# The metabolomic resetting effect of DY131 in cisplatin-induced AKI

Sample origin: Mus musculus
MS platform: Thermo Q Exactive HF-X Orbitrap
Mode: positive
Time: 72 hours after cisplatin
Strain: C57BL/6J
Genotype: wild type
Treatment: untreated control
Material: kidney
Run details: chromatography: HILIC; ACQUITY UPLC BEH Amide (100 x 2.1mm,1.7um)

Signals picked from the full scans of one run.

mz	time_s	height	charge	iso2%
342.0	502	6.3e4	-	-
378.0	503	2.0e5	-	-
211.0	503	9.2e4	-	-
312.0	503	7.9e4	-	-
289.2	503	7.1e4	-	-
139.1	503	5.9e4	-	-
284.2	503	3.9e4	-	-
173.1	503	2.7e4	-	-
131.1	503	2.6e4	-	-
99.0	504	2.3e5	-	-
274.2	504	1.8e5	-	-
292.0	504	1.1e5	-	-
300.2	504	5.1e4	-	-
281.1	504	3.9e4	-	-
297.0	504	3.6e4	-	-
288.3	505	1.8e5	-	-
272.1	505	3.2e4	-	-
201.0	505	2.5e4	-	-
207.2	506	2.7e4	-	-
508.0	507	1.3e5	-	-
298.2	507	4.1e4	-	-
460.0	507	2.7e4	-	-
442.0	507	2.3e4	-	-
322.1	507	1.6e4	-	-
550.0	508	2.7e5	1	-
256.1	508	1.8e5	-	-
167.1	508	2.9e4	-	-
80.0	508	6.5e4	-	-
200.1	508	4.5e4	-	-
150.1	508	3.5e4	-	-
324.2	508	2.9e4	-	-
414.2	508	2.7e4	-	-
210.2	508	1.8e4	-	-
165.0	509	1.6e5	-	-
254.0	509	1.0e5	-	-
350.1	509	8.6e4	-	-
332.1	509	8.0e4	-	-
119.1	509	2.7e4	-	-
429.0	509	1.1e4	-	-
425.0	510	1.2e5	1	-
237.2	510	6.2e4	-	-
366.1	510	3.1e4	-	-
259.1	510	2.6e4	-	-
301.1	510	2.3e4	-	-
368.1	510	1.8e4	-	-
276.2	511	9.1e4	-	-
273.0	511	3.0e4	-	-
309.2	511	1.9e4	-	-
214.1	511	1.8e4	-	-
265.1	512	2.3e5	-	-
485.1	512	1.1e5	-	-
379.0	512	9.4e4	-	-
744.1	512	5.5e4	-	-
209.2	512	4.6e4	-	-
423.1	512	4.0e4	-	-
105.1	512	2.8e4	-	-
213.1	512	2.2e4	-	-
191.1	512	1.9e4	-	-
321.0	512	1.9e4	-	-
401.0	512	1.6e4	-	-
215.1	512	1.5e4	-	-
160.1	513	2.9e4	-	-
81.0	513	1.1e4	-	-
619.0	514	7.6e4	-	-
893.8	514	6.7e4	-	-
464.1	514	6.4e4	-	-
893.5	514	5.3e4	-	-
277.1	514	4.8e4	-	-
295.2	514	1.8e4	-	-
349.0	514	1.6e4	-	-
757.1	514	1.4e4	-	-
619.3	515	6.8e4	-	-
150.1	515	2.6e4	-	-
271.1	515	1.4e4	-	-
566.0	516	1.6e5	-	-
458.0	516	6.7e4	-	-
505.0	516	2.1e4	-	-
394.1	517	1.1e5	-	-
474.8	517	4.8e4	-	-
139.1	517	4.7e4	-	-
363.1	518	7.1e4	-	-
930.1	518	1.4e4	-	-
200.1	519	3.2e4	-	-
889.1	519	2.5e4	-	-
175.1	519	2.1e4	-	-
407.1	519	1.7e4	-	-
135.1	519	1.4e4	-	-
521.0	519	1.4e4	-	-
259.2	520	8.2e4	-	-
189.1	520	7.9e4	-	-
262.9	520	1.5e4	-	-
433.3	520	1.0e4	-	-
285.1	521	1.3e5	-	-
442.7	521	3.2e4	-	-
281.2	521	1.1e4	-	-
375.2	522	1.4e5	-	-
1036.8	522	6.5e4	-	-
133.1	523	9.1e4	-	-
205.2	523	6.0e4	-	-
1036.5	523	3.5e4	1	-
948.5	524	2.0e5	-	-
948.2	524	1.7e5	-	-
948.7	524	1.6e5	-	-
948.0	524	7.4e4	-	-
179.1	524	1.6e4	-	-
210.2	524	1.6e4	-	-
956.8	524	1.4e4	-	-
334.0	524	1.2e4	-	-
165.0	525	1.5e5	-	-
373.9	525	1.9e4	-	-
484.3	525	2.2e5	1	-
288.3	525	1.9e5	-	-
200.1	526	6.3e4	-	-
665.3	526	3.8e4	-	-
322.2	526	1.9e4	-	-
344.2	526	1.7e4	-	-
664.8	527	5.2e4	-	-
381.7	527	3.4e4	-	-
220.1	527	8.6e3	-	-
163.1	528	1.1e5	1	-
279.7	528	4.4e4	-	-
266.1	528	2.2e4	-	-
257.1	528	1.6e4	-	-
198.1	528	1.6e4	-	-
215.1	528	1.6e4	-	-
116.1	529	2.5e5	-	-
158.1	529	1.2e5	-	-
236.1	529	5.6e4	-	-
197.1	529	5.3e4	-	-
140.1	529	3.9e4	-	-
174.5	529	2.7e4	-	-
325.2	529	2.5e4	-	-
328.7	530	2.2e5	-	-
225.2	530	8.4e4	-	-
329.2	530	5.6e4	-	-
209.2	530	5.3e4	-	-
289.3	530	4.0e4	-	-
310.2	531	6.5e4	1	-
320.2	531	3.3e4	-	-
548.8	532	2.6e4	-	-
317.0	532	2.2e4	-	-
295.1	532	1.0e4	-	-
260.2	533	9.6e4	-	-
234.1	533	8.8e4	-	-
202.1	533	2.8e4	-	-
301.0	533	2.8e4	-	-
294.2	533	1.8e4	-	-
117.1	534	2.0e4	-	-
253.2	534	1.2e4	-	-
165.0	535	1.9e5	-	-
297.1	535	1.5e4	-	-
191.1	536	4.6e4	-	-
325.2	536	2.5e4	-	-
299.2	536	1.3e4	-	-
129.1	537	9.1e4	-	-
179.1	537	2.5e4	-	-
105.1	538	2.2e4	-	-
279.0	538	1.4e4	-	-
302.9	538	1.3e4	-	-
990.4	539	6.5e4	-	-
976.1	539	6.5e4	-	-
990.6	539	5.9e4	-	-
878.7	539	4.7e4	-	-
878.5	539	4.6e4	-	-
990.2	539	3.8e4	-	-
478.8	539	3.3e4	-	-
799.0	539	2.8e4	-	-
899.1	539	2.2e4	-	-
210.2	539	1.7e4	-	-
980.6	539	1.2e4	-	-
891.5	540	5.7e4	-	-
240.1	540	4.4e4	-	-
810.7	540	2.2e4	-	-
380.9	540	1.3e4	-	-
218.1	541	5.3e4	-	-
209.2	542	6.7e4	-	-
289.2	542	3.8e4	1	-
325.2	542	2.7e4	-	-
177.1	542	2.1e4	-	-
164.1	542	1.2e4	-	-
321.1	542	1.1e4	-	-
231.1	542	9.6e3	-	-
434.7	543	2.1e5	1	-
435.2	543	1.1e5	-	-
225.2	543	9.2e4	-	-
310.2	543	7.9e4	-	-
337.1	543	6.3e4	-	-
217.1	543	2.5e4	-	-
280.2	543	2.3e4	-	-
178.1	543	1.8e4	-	-
254.1	543	1.8e4	-	-
292.2	543	1.7e4	-	-
237.2	544	7.2e4	-	-
161.1	544	2.1e4	-	-
322.2	544	1.9e4	-	-
255.1	544	1.8e4	-	-
236.1	544	6.1e4	-	-
312.2	544	3.5e4	-	-
329.2	544	9.1e3	-	-
491.8	545	1.4e5	-	-
492.3	545	6.5e4	-	-
144.1	545	6.1e4	-	-
195.1	545	2.5e4	-	-
427.7	546	1.2e5	-	-
428.2	546	4.9e4	-	-
76.0	546	1.0e4	-	-
385.7	547	8.8e4	-	-
386.2	547	3.5e4	-	-
117.1	547	3.0e4	-	-
269.1	547	2.2e4	-	-
183.1	547	1.6e4	-	-
294.2	547	1.4e4	-	-
188.2	548	1.3e5	-	-
225.2	548	1.0e5	-	-
193.1	548	9.5e4	-	-
177.1	548	2.1e4	-	-
309.2	548	1.9e4	-	-
356.2	548	1.9e4	-	-
484.8	549	7.9e4	-	-
214.6	549	4.7e4	-	-
302.9	549	1.9e4	-	-
186.1	550	6.4e4	-	-
340.0	550	1.3e4	-	-
267.1	550	1.1e4	-	-
179.1	551	1.4e5	-	-
209.2	551	7.0e4	-	-
307.2	551	1.1e4	-	-
258.1	552	1.4e5	-	-
179.6	552	2.6e4	-	-
292.1	552	1.2e4	-	-
263.0	552	8.4e3	-	-
199.1	553	1.1e5	-	-
297.9	553	1.2e4	-	-
192.1	553	7.4e3	-	-
199.6	554	2.3e4	-	-
244.2	554	1.8e4	-	-
373.8	554	1.5e4	-	-
229.1	554	1.1e4	-	-
253.1	554	1.0e4	-	-
241.2	554	1.0e4	-	-
610.2	554	9.1e3	-	-
74.1	555	4.9e4	-	-
221.1	555	2.1e4	-	-
432.2	555	1.0e4	-	-
279.1	555	1.0e4	-	-
209.2	556	7.2e4	-	-
298.2	556	1.7e4	-	-
160.1	556	1.4e4	-	-
248.1	556	1.4e4	-	-
225.2	557	8.6e4	-	-
185.6	557	2.0e4	-	-
369.2	558	3.2e5	1	-
236.1	558	7.0e4	-	-
159.1	558	4.9e4	-	-
105.1	558	1.5e4	-	-
340.0	558	1.2e4	-	-
151.6	559	3.5e5	-	-
310.2	559	8.0e4	-	-
234.1	559	2.1e4	-	-
210.2	559	2.0e4	-	-
402.1	559	7.6e3	-	-
276.0	559	6.6e3	-	-
323.2	560	2.6e4	-	-
251.2	560	1.9e4	-	-
159.1	561	4.8e4	-	-
182.1	561	3.8e4	-	-
302.1	561	1.1e4	-	-
81.1	561	9.6e3	-	-
420.3	561	8.9e3	-	-
537.2	561	7.6e3	-	-
610.2	561	7.5e3	-	-
196.1	562	1.1e4	-	-
209.2	564	7.5e4	-	-
408.2	564	2.7e4	-	-
279.7	564	2.3e4	-	-
359.2	564	8.5e3	-	-
392.5	564	7.6e3	-	-
244.2	565	1.4e4	-	-
133.1	566	1.8e4	-	-
276.1	567	6.4e3	-	-
241.2	568	9.9e3	-	-
209.2	568	7.9e4	-	-
239.1	568	7.1e4	-	-
308.2	568	3.4e4	-	-
292.2	568	1.4e4	-	-
297.1	568	1.2e4	-	-
235.1	568	1.1e4	-	-
282.2	568	9.6e3	-	-
315.1	568	7.4e3	-	-
236.1	569	6.4e4	-	-
325.2	569	2.3e4	-	-
179.1	569	1.6e4	-	-
195.1	570	2.7e4	-	-
177.1	570	2.7e4	-	-
329.2	570	1.7e4	-	-
476.3	570	1.5e4	-	-
244.2	571	1.6e4	-	-
234.1	571	1.4e4	-	-
255.1	572	1.2e4	-	-
216.1	572	1.0e4	-	-
220.1	572	8.4e3	-	-
380.9	572	7.5e3	-	-
209.2	573	8.5e4	1	-
310.2	573	7.6e4	-	-
294.2	573	1.5e4	-	-
206.7	574	8.6e4	-	-
225.2	574	8.4e4	-	-
237.2	574	7.9e4	-	-
307.2	574	1.1e4	-	-
152.1	575	9.5e4	-	-
325.2	575	2.7e4	-	-
309.2	575	1.9e4	-	-
179.1	575	1.9e4	-	-
198.1	575	1.8e4	-	-
292.2	575	1.7e4	-	-
72.1	575	1.1e4	-	-
240.1	575	1.1e4	-	-
248.1	575	8.6e3	-	-
195.1	576	2.5e4	-	-
279.1	576	1.1e4	-	-
501.2	576	8.0e3	-	-
177.1	577	2.6e4	-	-
210.2	577	2.2e4	-	-
218.1	577	8.8e3	-	-
165.1	578	1.8e5	-	-
225.2	578	7.8e4	-	-
264.2	578	9.4e3	-	-
412.2	579	2.2e4	-	-
261.1	579	1.3e4	-	-
412.8	579	8.2e3	-	-
217.1	580	2.3e4	-	-
244.2	581	1.6e4	-	-
315.1	581	9.9e3	-	-
303.1	581	7.2e3	-	-
236.1	582	6.5e4	-	-
103.1	582	1.5e4	-	-
360.1	582	1.1e4	-	-
290.1	582	8.2e3	-	-
256.3	583	3.1e4	-	-
282.2	583	1.1e4	-	-
325.2	584	3.0e4	-	-
241.1	584	2.9e4	-	-
375.1	584	1.7e4	-	-
610.2	584	8.2e3	-	-
286.1	584	6.5e3	-	-
252.2	585	7.7e4	-	-
257.1	585	2.9e4	-	-
430.2	585	2.5e4	-	-
323.2	585	2.0e4	-	-
252.7	585	1.9e4	-	-
310.2	586	7.8e4	-	-
237.2	586	7.7e4	-	-
326.2	586	3.3e4	-	-
344.2	586	2.5e4	-	-
285.1	586	1.6e4	-	-
261.1	586	1.3e4	-	-
203.0	586	8.1e3	-	-
209.2	587	9.4e4	1	-
200.1	587	4.8e4	-	-
292.2	587	1.5e4	-	-
270.1	587	1.5e4	-	-
225.2	588	8.0e4	-	-
256.3	588	3.7e4	-	-
177.1	588	3.3e4	-	-
402.1	588	9.1e3	-	-
151.1	589	2.8e4	-	-
279.1	589	1.0e4	-	-
153.1	590	7.1e4	-	-
325.2	590	2.6e4	-	-
105.1	590	1.6e4	-	-
240.1	590	8.8e3	-	-
235.1	590	8.5e3	-	-
210.2	591	1.9e4	-	-
433.3	592	9.9e3	-	-
74.1	593	5.4e4	-	-
279.1	593	9.8e3	-	-
195.1	593	2.6e4	-	-
225.2	594	8.2e4	-	-
153.1	594	7.1e4	-	-
256.3	594	4.9e4	-	-
281.0	594	4.6e4	-	-
292.2	594	1.5e4	-	-
244.2	594	1.5e4	-	-
75.1	594	7.7e3	-	-
288.3	595	2.8e5	1	-
310.2	595	8.3e4	-	-
228.2	595	5.4e4	1	-
187.1	595	3.4e4	-	-
325.2	595	3.1e4	-	-
351.2	595	2.8e4	-	-
242.2	595	2.7e4	-	-
235.9	595	2.1e4	-	-
250.2	596	1.5e4	-	-
324.1	596	9.2e3	-	-
298.9	596	6.2e3	-	-
212.2	597	7.1e4	-	-
233.9	597	2.3e4	-	-
191.0	597	2.1e4	-	-
260.2	597	1.1e4	-	-
270.2	597	1.1e4	-	-
